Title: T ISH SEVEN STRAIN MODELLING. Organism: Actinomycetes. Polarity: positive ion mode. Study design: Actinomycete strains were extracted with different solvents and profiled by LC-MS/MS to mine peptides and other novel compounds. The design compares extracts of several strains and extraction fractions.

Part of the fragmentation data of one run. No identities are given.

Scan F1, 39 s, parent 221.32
	68.01,"24"
	73.09,"21"
	73.58,"130"
	82.99,"63"
	87.37,"69"
	87.40,"35"
	90.02,"26"
	134.84,"23"
	176.03,"25"
	183.70,"31"
	196.50,"102"
	196.58,"320"
	196.66,"100"
	201.96,"556"
	204.00,"31"
	221.32,"999"

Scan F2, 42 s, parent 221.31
	73.58,"137"
	74.06,"23"
	82.99,"53"
	87.37,"63"
	100.04,"26"
	154.95,"26"
	182.98,"28"
	183.70,"41"
	187.90,"24"
	196.51,"110"
	196.59,"316"
	196.67,"119"
	201.96,"568"
	214.20,"28"
	221.31,"999"

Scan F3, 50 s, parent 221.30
	53.93,"24"
	56.93,"21"
	73.58,"154"
	82.99,"67"
	87.37,"70"
	89.99,"30"
	95.89,"27"
	99.02,"27"
	127.06,"21"
	151.61,"26"
	196.46,"29"
	196.51,"93"
	196.58,"339"
	196.66,"116"
	201.96,"565"
	202.34,"24"
	221.31,"999"

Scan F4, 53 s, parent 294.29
	70.17,"26"
	71.75,"25"
	73.57,"165"
	74.97,"27"
	82.99,"65"
	87.08,"24"
	87.35,"33"
	87.37,"64"
	87.39,"37"
	130.66,"25"
	144.51,"25"
	183.47,"34"
	196.50,"123"
	196.53,"79"
	196.58,"316"
	196.61,"25"
	196.66,"102"
	196.74,"27"
	201.88,"171"
	201.94,"27"
	201.97,"553"
	202.05,"150"
	221.32,"999"
	249.97,"29"
	294.21,"36"
	294.25,"48"
	294.29,"485"
	294.34,"49"

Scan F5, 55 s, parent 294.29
	73.56,"156"
	77.37,"27"
	82.99,"49"
	87.37,"50"
	87.40,"32"
	109.95,"26"
	138.97,"24"
	146.21,"25"
	182.96,"23"
	183.69,"28"
	196.51,"111"
	196.59,"330"
	196.67,"98"
	201.96,"555"
	221.31,"999"
	243.29,"22"
	294.24,"456"

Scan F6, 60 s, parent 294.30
	73.58,"179"
	82.99,"79"
	87.35,"37"
	87.37,"62"
	90.02,"25"
	134.69,"27"
	171.76,"24"
	183.26,"24"
	183.69,"32"
	183.83,"25"
	191.20,"22"
	196.21,"23"
	196.43,"25"
	196.45,"33"
	196.49,"40"
	196.51,"113"
	196.53,"57"
	196.58,"323"
	196.63,"61"
	196.66,"125"
	201.88,"161"
	201.96,"552"
	202.05,"163"
	221.31,"999"
	275.14,"25"
	294.30,"499"

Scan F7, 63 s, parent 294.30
	73.58,"168"
	82.98,"64"
	84.41,"29"
	87.37,"73"
	94.89,"22"
	140.61,"36"
	183.69,"31"
	196.50,"100"
	196.58,"314"
	196.66,"92"
	201.96,"559"
	211.82,"24"
	212.84,"21"
	220.15,"23"
	221.31,"999"
	254.83,"25"
	294.32,"467"

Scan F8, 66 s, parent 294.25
	73.57,"171"
	82.99,"62"
	84.70,"23"
	87.37,"71"
	90.87,"23"
	91.29,"28"
	159.15,"22"
	183.70,"29"
	196.46,"32"
	196.49,"29"
	196.50,"106"
	196.54,"82"
	196.58,"329"
	196.63,"52"
	196.67,"111"
	201.88,"162"
	201.96,"564"
	202.05,"166"
	202.55,"24"
	221.32,"999"
	294.05,"24"
	294.22,"26"
	294.26,"501"

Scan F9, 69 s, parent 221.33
	54.90,"26"
	63.08,"22"
	73.57,"33"
	73.58,"126"
	73.58,"91"
	77.02,"23"
	82.99,"60"
	87.37,"71"
	87.40,"50"
	97.02,"20"
	97.02,"21"
	105.33,"29"
	117.04,"22"
	138.01,"31"
	183.62,"29"
	193.15,"24"
	196.49,"36"
	196.51,"104"
	196.54,"100"
	196.59,"329"
	196.64,"56"
	196.67,"104"
	198.48,"29"
	201.88,"154"
	201.96,"576"
	202.05,"146"
	221.29,"29"
	221.32,"999"

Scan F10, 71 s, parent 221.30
	53.02,"24"
	54.03,"25"
	56.04,"20"
	73.58,"129"
	82.98,"65"
	87.37,"68"
	104.02,"27"
	140.67,"30"
	183.70,"34"
	196.51,"104"
	196.59,"333"
	196.67,"84"
	201.96,"557"
	221.31,"999"

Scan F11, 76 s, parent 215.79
	53.98,"44"
	57.07,"38"
	65.94,"44"
	73.58,"289"
	73.58,"105"
	82.98,"84"
	87.35,"55"
	87.37,"98"
	87.40,"81"
	90.02,"61"
	97.64,"47"
	103.12,"42"
	111.38,"47"
	112.88,"39"
	136.17,"44"
	183.70,"53"
	184.92,"42"
	196.49,"86"
	196.51,"166"
	196.54,"118"
	196.59,"544"
	196.64,"75"
	196.67,"192"
	196.69,"53"
	196.75,"51"
	201.88,"290"
	201.96,"999"
	202.05,"306"

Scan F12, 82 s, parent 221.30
	52.93,"22"
	58.04,"24"
	68.76,"26"
	72.97,"21"
	73.57,"91"
	73.58,"99"
	82.98,"53"
	87.37,"73"
	87.39,"33"
	87.88,"26"
	89.00,"22"
	106.01,"25"
	140.67,"26"
	183.34,"31"
	196.45,"29"
	196.51,"91"
	196.54,"64"
	196.56,"30"
	196.59,"327"
	196.63,"57"
	196.67,"99"
	201.88,"155"
	201.96,"567"
	202.04,"159"
	206.22,"23"
	221.30,"999"
	221.33,"49"

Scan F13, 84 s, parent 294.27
	82.98,"41"
	84.92,"27"
	87.37,"70"
	116.11,"26"
	176.84,"20"
	183.49,"31"
	183.71,"29"
	196.51,"113"
	196.59,"315"
	196.67,"108"
	201.96,"569"
	221.31,"999"
	294.26,"397"

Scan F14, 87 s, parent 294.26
	82.99,"71"
	87.37,"62"
	90.05,"22"
	126.82,"31"
	183.72,"38"
	193.19,"29"
	196.51,"87"
	196.59,"314"
	196.67,"88"
	201.88,"150"
	201.96,"566"
	221.31,"999"
	294.29,"392"

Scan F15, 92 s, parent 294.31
	72.58,"23"
	73.58,"170"
	78.94,"27"
	82.99,"72"
	84.95,"24"
	85.45,"26"
	87.35,"36"
	87.37,"69"
	87.40,"38"
	90.34,"27"
	101.53,"24"
	117.55,"24"
	134.13,"22"
	183.73,"32"
	196.51,"105"
	196.54,"75"
	196.59,"334"
	196.64,"52"
	196.67,"119"
	201.88,"156"
	201.96,"579"
	202.04,"153"
	221.32,"999"
	232.81,"24"
	294.31,"495"

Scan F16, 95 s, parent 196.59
	54.03,"93"
	55.33,"539"
	73.57,"507"
	82.99,"174"
	84.15,"85"
	87.37,"172"
	114.84,"80"
	122.05,"79"
	183.72,"118"
	196.51,"374"
	196.59,"999"
	196.67,"321"

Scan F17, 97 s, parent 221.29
	73.57,"28"
	73.57,"162"
	73.58,"75"
	82.99,"63"
	84.78,"26"
	87.37,"55"
	87.38,"27"
	89.62,"31"
	89.88,"25"
	92.14,"25"
	138.01,"24"
	140.10,"22"
	149.86,"22"
	183.51,"31"
	196.49,"26"
	196.51,"102"
	196.54,"74"
	196.59,"322"
	196.64,"59"
	196.67,"114"
	196.93,"26"
	201.88,"174"
	201.96,"565"
	202.05,"144"
	202.13,"27"
	221.29,"999"

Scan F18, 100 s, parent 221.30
	52.07,"23"
	55.00,"22"
	67.09,"23"
	69.07,"27"
	73.58,"138"
	82.99,"63"
	87.37,"72"
	91.90,"24"
	121.97,"23"
	123.06,"23"
	190.52,"26"
	196.46,"40"
	196.51,"94"
	196.59,"315"
	196.67,"91"
	201.96,"566"
	221.29,"999"

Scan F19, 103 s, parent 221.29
	63.05,"24"
	73.58,"123"
	80.88,"25"
	82.99,"60"
	87.37,"71"
	89.96,"26"
	106.63,"27"
	152.96,"26"
	174.19,"27"
	180.02,"27"
	183.72,"31"
	196.51,"100"
	196.59,"318"
	196.67,"85"
	201.96,"565"
	207.19,"21"
	221.29,"999"

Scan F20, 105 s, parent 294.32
	73.58,"30"
	73.59,"172"
	82.99,"57"
	87.35,"30"
	87.37,"76"
	87.39,"33"
	87.40,"33"
	90.03,"34"
	178.78,"25"
	183.72,"33"
	196.46,"31"
	196.51,"103"
	196.54,"90"
	196.59,"311"
	196.64,"63"
	196.67,"84"
	196.74,"26"
	201.23,"31"
	201.88,"148"
	201.96,"583"
	202.05,"145"
	208.93,"32"
	221.30,"999"
	273.98,"27"
	290.88,"25"
	294.30,"52"
	294.34,"473"
	294.39,"51"

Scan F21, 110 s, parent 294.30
	73.57,"157"
	74.19,"23"
	79.05,"25"
	82.99,"59"
	87.37,"78"
	87.40,"38"
	98.04,"23"
	100.93,"25"
	144.64,"23"
	155.02,"26"
	159.41,"23"
	196.49,"59"
	196.51,"95"
	196.54,"74"
	196.59,"329"
	196.62,"28"
	196.64,"53"
	196.67,"99"
	196.69,"32"
	199.90,"24"
	201.88,"142"
	201.96,"561"
	202.04,"150"
	216.13,"32"
	221.29,"999"
	269.94,"25"
	273.18,"24"
	294.29,"484"

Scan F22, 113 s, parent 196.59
	55.33,"527"
	58.17,"87"
	62.44,"96"
	73.57,"150"
	73.58,"199"
	73.58,"408"
	74.44,"90"
	78.99,"84"
	82.99,"142"
	87.35,"134"
	87.37,"161"
	87.40,"106"
	90.00,"116"
	184.17,"86"
	186.24,"86"
	196.51,"314"
	196.54,"295"
	196.59,"999"
	196.64,"110"
	196.66,"127"
	196.67,"288"

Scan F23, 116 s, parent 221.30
	55.00,"22"
	73.56,"33"
	73.57,"169"
	76.82,"28"
	82.99,"50"
	87.37,"66"
	94.90,"21"
	129.45,"29"
	158.20,"21"
	177.10,"22"
	183.00,"26"
	183.72,"33"
	196.46,"32"
	196.51,"115"
	196.54,"71"
	196.59,"310"
	196.62,"33"
	196.64,"58"
	196.67,"100"
	196.68,"51"
	201.88,"152"
	201.97,"541"
	202.05,"141"
	221.28,"55"
	221.30,"999"
	221.33,"57"

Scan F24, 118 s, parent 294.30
	73.58,"175"
	82.99,"65"
	87.37,"64"
	87.39,"26"
	111.61,"24"
	121.79,"30"
	122.88,"27"
	126.71,"27"
	183.00,"26"
	183.72,"38"
	187.58,"24"
	190.98,"24"
	196.51,"107"
	196.54,"87"
	196.59,"329"
	196.64,"52"
	196.67,"105"
	201.88,"159"
	201.97,"565"
	202.05,"150"
	207.91,"23"
	221.30,"999"
	221.35,"29"
	289.72,"23"
	294.29,"25"
	294.32,"492"
	294.37,"33"

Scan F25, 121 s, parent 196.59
	55.32,"493"
	73.57,"538"
	79.07,"75"
	82.99,"221"
	87.36,"106"
	87.37,"263"
	87.40,"120"
	91.19,"72"
	97.77,"73"
	115.12,"71"
	166.08,"70"
	167.20,"86"
	169.98,"72"
	183.66,"111"
	183.73,"131"
	194.69,"82"
	196.51,"277"
	196.54,"294"
	196.57,"170"
	196.59,"999"
	196.64,"206"
	196.67,"300"

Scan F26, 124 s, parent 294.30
	73.58,"170"
	82.99,"68"
	86.72,"26"
	87.36,"24"
	87.37,"64"
	87.40,"36"
	94.68,"26"
	121.94,"26"
	142.30,"24"
	151.92,"24"
	183.72,"33"
	196.49,"24"
	196.51,"104"
	196.54,"75"
	196.59,"322"
	196.64,"63"
	196.67,"109"
	198.89,"22"
	201.88,"155"
	201.97,"563"
	202.05,"145"
	216.06,"28"
	221.30,"999"
	292.80,"25"
	294.21,"29"
	294.30,"486"
	294.38,"30"

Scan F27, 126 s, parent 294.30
	73.58,"135"
	82.99,"66"
	87.37,"67"
	173.55,"29"
	183.51,"31"
	196.51,"106"
	196.59,"320"
	196.67,"113"
	197.86,"29"
	201.97,"573"
	206.00,"26"
	221.31,"999"
	294.31,"465"

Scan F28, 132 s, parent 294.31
	73.58,"176"
	82.99,"51"
	87.35,"32"
	87.37,"63"
	95.30,"24"
	97.96,"26"
	125.71,"30"
	140.63,"24"
	183.65,"27"
	196.51,"103"
	196.59,"309"
	196.67,"94"
	201.97,"563"
	202.05,"150"
	221.30,"999"
	294.23,"28"
	294.33,"459"

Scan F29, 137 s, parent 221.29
	71.27,"28"
	73.58,"171"
	82.99,"62"
	87.35,"34"
	87.37,"63"
	90.03,"27"
	96.32,"26"
	130.91,"24"
	137.20,"26"
	179.21,"23"
	183.07,"25"
	183.65,"28"
	183.73,"36"
	196.51,"110"
	196.54,"85"
	196.59,"331"
	196.62,"35"
	196.64,"51"
	196.67,"102"
	196.75,"34"
	201.80,"24"
	201.88,"165"
	201.96,"570"
	202.05,"167"
	221.30,"999"

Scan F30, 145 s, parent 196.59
	51.04,"62"
	55.33,"495"
	64.72,"80"
	72.52,"74"
	73.57,"344"
	73.58,"289"
	76.10,"72"
	82.99,"186"
	87.38,"191"
	87.40,"162"
	120.54,"82"
	141.12,"71"
	183.72,"126"
	196.50,"105"
	196.51,"295"
	196.54,"233"
	196.59,"999"
	196.64,"138"
	196.67,"324"
	196.72,"103"

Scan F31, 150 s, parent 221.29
	70.97,"22"
	73.57,"174"
	73.58,"32"
	74.99,"27"
	82.99,"50"
	85.05,"22"
	87.35,"39"
	87.38,"60"
	89.66,"31"
	110.34,"26"
	125.88,"22"
	140.63,"30"
	145.90,"23"
	156.11,"22"
	163.83,"23"
	183.72,"38"
	196.47,"36"
	196.52,"90"
	196.55,"89"
	196.60,"333"
	196.64,"75"
	196.68,"89"
	196.73,"27"
	201.88,"175"
	201.97,"563"
	202.05,"170"
	216.10,"31"
	221.30,"999"

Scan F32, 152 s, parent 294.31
	73.57,"170"
	76.41,"24"
	82.99,"52"
	87.35,"41"
	87.37,"70"
	87.40,"33"
	125.82,"26"
	132.99,"27"
	141.00,"30"
	158.43,"23"
	183.51,"26"
	183.72,"30"
	196.49,"31"
	196.51,"109"
	196.54,"90"
	196.59,"306"
	196.61,"54"
	196.67,"101"
	198.07,"27"
	201.88,"145"
	201.97,"572"
	202.05,"162"
	202.13,"28"
	211.78,"23"
	221.30,"999"
	294.24,"32"
	294.30,"482"
	294.35,"29"

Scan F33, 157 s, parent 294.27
	73.57,"149"
	82.89,"25"
	82.99,"58"
	87.38,"55"
	120.73,"30"
	164.20,"30"
	168.14,"21"
	169.98,"22"
	183.49,"28"
	183.63,"33"
	196.47,"31"
	196.50,"33"
	196.51,"109"
	196.55,"77"
	196.59,"308"
	196.62,"34"
	196.65,"68"
	196.67,"63"
	196.69,"39"
	201.88,"157"
	201.97,"573"
	202.05,"142"
	208.67,"27"
	209.24,"26"
	221.30,"999"
	294.29,"467"

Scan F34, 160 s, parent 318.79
	77.62,"30"
	83.00,"61"
	87.37,"73"
	93.63,"28"
	114.15,"21"
	151.13,"28"
	183.62,"36"
	196.51,"109"
	196.59,"322"
	196.67,"93"
	201.97,"580"
	203.60,"28"
	221.30,"999"
	250.77,"24"
	294.32,"500"
	311.21,"25"

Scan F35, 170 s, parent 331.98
	81.41,"25"
	82.43,"27"
	83.00,"67"
	83.60,"25"
	87.37,"68"
	100.28,"25"
	140.49,"25"
	140.63,"36"
	141.18,"23"
	170.24,"27"
	171.84,"24"
	196.51,"94"
	196.54,"85"
	196.59,"337"
	196.67,"110"
	196.93,"29"
	201.88,"143"
	201.97,"578"
	202.05,"143"
	221.02,"29"
	221.27,"46"
	221.31,"999"
	221.33,"36"
	221.34,"38"
	221.45,"24"
	294.21,"28"
	294.26,"369"
	331.98,"191"

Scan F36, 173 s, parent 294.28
	73.56,"131"
	82.99,"58"
	87.35,"35"
	87.37,"71"
	87.40,"35"
	99.13,"28"
	100.98,"25"
	106.30,"27"
	121.21,"24"
	149.87,"25"
	183.65,"27"
	183.73,"26"
	194.25,"25"
	196.49,"30"
	196.51,"94"
	196.54,"48"
	196.56,"29"
	196.59,"326"
	196.64,"52"
	196.67,"103"
	201.88,"147"
	201.97,"564"
	202.05,"150"
	221.28,"24"
	221.30,"999"
	294.25,"430"
	294.28,"138"
	294.31,"29"

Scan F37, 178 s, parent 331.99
	83.00,"54"
	87.37,"69"
	87.40,"45"
	111.38,"26"
	112.12,"27"
	166.68,"29"
	182.99,"24"
	183.64,"41"
	196.51,"97"
	196.54,"66"
	196.56,"33"
	196.59,"332"
	196.64,"35"
	196.67,"98"
	201.89,"160"
	201.97,"556"
	202.05,"171"
	202.14,"30"
	202.32,"31"
	221.30,"999"
	286.67,"26"
	294.25,"29"
	294.28,"52"
	294.32,"488"
	294.36,"33"
	312.06,"44"
	313.04,"26"
	331.98,"178"

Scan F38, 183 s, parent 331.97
	83.00,"51"
	87.35,"30"
	87.37,"63"
	87.40,"30"
	100.62,"23"
	117.06,"23"
	129.13,"27"
	133.61,"24"
	144.78,"23"
	183.63,"29"
	196.46,"43"
	196.51,"116"
	196.54,"71"
	196.59,"327"
	196.63,"34"
	196.64,"58"
	196.67,"107"
	201.89,"134"
	201.97,"581"
	202.06,"148"
	221.31,"999"
	294.25,"37"
	294.31,"496"
	309.23,"27"
	312.06,"36"
	329.14,"25"
	329.33,"30"
	331.98,"175"

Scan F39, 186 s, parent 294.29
	73.57,"126"
	83.00,"54"
	87.38,"65"
	89.59,"24"
	125.28,"23"
	146.32,"26"
	154.94,"24"
	166.88,"22"
	177.71,"25"
	181.09,"21"
	196.51,"110"
	196.59,"320"
	196.67,"107"
	201.97,"561"
	221.30,"999"
	294.30,"462"

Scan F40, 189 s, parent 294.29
	73.56,"37"
	82.99,"72"
	87.38,"70"
	89.98,"27"
	118.88,"26"
	183.63,"29"
	194.97,"23"
	196.07,"23"
	196.52,"92"
	196.60,"318"
	196.68,"107"
	201.97,"573"
	221.30,"999"
	249.88,"36"
	294.30,"401"

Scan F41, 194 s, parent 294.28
	73.58,"162"
	78.20,"23"
	82.99,"61"
	87.35,"38"
	87.37,"52"
	89.98,"24"
	125.64,"24"
	183.70,"33"
	196.51,"114"
	196.59,"332"
	196.67,"99"
	199.84,"25"
	201.97,"570"
	203.15,"25"
	221.30,"999"
	294.31,"483"

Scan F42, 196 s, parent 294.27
	73.57,"135"
	82.99,"61"
	84.09,"21"
	86.08,"24"
	87.38,"55"
	141.54,"32"
	177.16,"27"
	183.56,"34"
	196.51,"105"
	196.59,"326"
	196.67,"107"
	201.97,"569"
	221.30,"999"
	229.05,"26"
	294.28,"392"

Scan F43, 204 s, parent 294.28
	73.57,"148"
	82.99,"58"
	87.38,"68"
	100.91,"24"
	142.67,"24"
	156.06,"24"
	183.42,"27"
	187.23,"23"
	194.94,"23"
	196.52,"111"
	196.60,"343"
	196.68,"103"
	198.19,"27"
	201.98,"571"
	211.21,"25"
	221.31,"999"
	249.90,"27"
	294.28,"479"

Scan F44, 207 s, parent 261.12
	70.92,"25"
	73.05,"22"
	73.57,"113"
	73.58,"76"
	83.00,"49"
	87.35,"39"
	87.37,"73"
	87.40,"30"
	105.13,"21"
	124.88,"23"
	136.08,"61"
	138.16,"22"
	140.57,"28"
	171.95,"24"
	182.84,"24"
	183.56,"29"
	196.46,"29"
	196.51,"104"
	196.54,"79"
	196.59,"316"
	196.64,"66"
	196.67,"94"
	196.69,"28"
	201.63,"29"
	201.89,"143"
	201.97,"557"
	202.06,"141"
	221.32,"999"

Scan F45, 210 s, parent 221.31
	73.57,"67"
	73.58,"145"
	73.58,"40"
	77.43,"24"
	80.87,"22"
	82.99,"59"
	85.91,"25"
	87.35,"36"
	87.38,"52"
	92.12,"22"
	95.94,"22"
	124.82,"24"
	130.87,"27"
	140.23,"24"
	143.90,"24"
	166.20,"24"
	182.77,"32"
	183.24,"20"
	196.52,"92"
	196.55,"75"
	196.60,"314"
	196.64,"49"
	196.68,"100"
	201.89,"157"
	201.98,"571"
	202.06,"160"
	214.33,"25"
	221.32,"999"

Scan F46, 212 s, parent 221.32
	69.10,"22"
	73.57,"177"
	83.00,"71"
	87.35,"40"
	87.38,"60"
	87.40,"34"
	88.20,"25"
	89.96,"27"
	119.18,"27"
	159.12,"25"
	160.71,"28"
	161.05,"26"
	173.80,"23"
	183.63,"43"
	196.47,"32"
	196.52,"104"
	196.55,"74"
	196.60,"315"
	196.62,"35"
	196.65,"80"
	196.68,"111"
	201.89,"153"
	201.95,"31"
	201.97,"561"
	202.00,"38"
	202.06,"151"
	202.14,"31"
	221.31,"999"

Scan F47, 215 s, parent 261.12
	73.58,"35"
	73.58,"172"
	76.52,"29"
	82.99,"55"
	86.69,"27"
	87.38,"84"
	87.40,"29"
	106.95,"23"
	131.08,"22"
	136.08,"80"
	140.47,"27"
	141.23,"28"
	196.52,"88"
	196.55,"72"
	196.60,"332"
	196.63,"30"
	196.65,"56"
	196.68,"95"
	201.89,"155"
	201.98,"567"
	202.06,"161"
	202.15,"31"
	221.28,"44"
	221.31,"999"
	221.34,"36"
	233.13,"53"

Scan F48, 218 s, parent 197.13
	54.04,"117"
	55.32,"999"
	57.32,"175"
	57.99,"132"
	61.09,"142"
	73.57,"660"
	80.88,"128"
	83.00,"332"
	86.63,"155"
	87.38,"405"
	89.31,"172"
	141.14,"184"
	144.90,"169"
	146.17,"124"
	147.70,"155"
	150.43,"155"
	153.03,"139"
	169.13,"831"
	170.92,"146"
	183.64,"169"
	192.86,"135"

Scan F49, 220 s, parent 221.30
	60.90,"20"
	73.58,"167"
	75.97,"23"
	80.23,"26"
	83.00,"62"
	87.35,"27"
	87.38,"69"
	87.40,"30"
	121.08,"21"
	135.53,"25"
	162.20,"33"
	183.42,"25"
	191.94,"22"
	196.47,"31"
	196.52,"124"
	196.55,"78"
	196.60,"325"
	196.63,"32"
	196.65,"43"
	196.68,"91"
	201.81,"26"
	201.89,"148"
	201.98,"574"
	202.06,"143"
	202.33,"29"
	221.30,"999"

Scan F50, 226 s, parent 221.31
	56.71,"26"
	63.33,"25"
	65.08,"33"
	69.91,"22"
	73.58,"130"
	73.58,"69"
	74.99,"24"
	83.00,"51"
	87.35,"36"
	87.38,"73"
	90.09,"22"
	92.95,"23"
	95.98,"24"
	103.09,"26"
	108.76,"32"
	116.51,"25"
	129.44,"27"
	138.06,"24"
	147.68,"25"
	196.52,"92"
	196.55,"68"
	196.60,"314"
	196.64,"55"
	196.68,"100"
	201.89,"159"
	201.98,"557"
	202.06,"155"
	221.30,"999"

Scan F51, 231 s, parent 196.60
	54.03,"70"
	55.33,"482"
	56.40,"78"
	67.02,"74"
	69.08,"60"
	69.08,"64"
	73.58,"529"
	82.99,"140"
	87.35,"106"
	87.38,"244"
	87.39,"80"
	87.40,"97"
	91.09,"85"
	97.30,"93"
	140.63,"85"
	169.13,"150"
	183.65,"92"
	190.13,"72"
	196.52,"300"
	196.55,"186"
	196.60,"999"
	196.63,"91"
	196.64,"200"
	196.68,"312"
